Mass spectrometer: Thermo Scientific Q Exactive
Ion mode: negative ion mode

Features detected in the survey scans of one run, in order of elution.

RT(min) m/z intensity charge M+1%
9.42 130.144 7.7e5 - -
9.42 130.032 5.2e5 - -
9.43 140.965 3.2e5 - -
9.44 179.038 8.6e5 - -
9.44 119.947 3.0e5 - -
9.45 106.041 8.2e5 - -
9.45 130.145 7.7e5 - -
9.45 73.029 3.9e5 - -
9.46 115.077 4.5e5 - -
9.46 140.963 3.5e5 - -
9.46 246.066 1.9e5 - -
9.47 130.133 5.3e5 - -
9.48 119.017 9.6e5 - -
9.48 288.077 5.0e5 - -
9.48 73.029 4.1e5 - -
9.48 74.025 2.0e5 - -
9.50 141.071 3.9e5 - -
9.51 142.020 1.4e6 - -
9.51 132.868 8.7e5 - -
9.51 134.865 4.7e5 - -
9.51 140.962 2.4e5 - -
9.51 126.905 5.8e5 - -
9.51 124.984 2.9e5 - -
9.52 106.041 5.1e5 - -
9.52 136.863 2.4e5 - -
9.53 130.144 7.2e5 - -
9.53 119.017 8.4e5 - -
9.53 130.029 5.3e5 - -
9.53 283.079 2.1e5 - -
9.56 245.043 7.6e5 - -
9.56 103.040 3.5e5 - -
9.57 133.050 1.8e5 - -
9.58 146.046 2.2e5 - -
9.58 130.145 5.6e5 - -
9.60 130.137 5.0e5 - -
9.60 141.069 3.9e5 - -
9.61 126.905 4.6e5 - -
9.61 73.029 4.0e5 - -
9.63 140.965 3.2e5 - -
9.64 220.996 1.9e5 - -
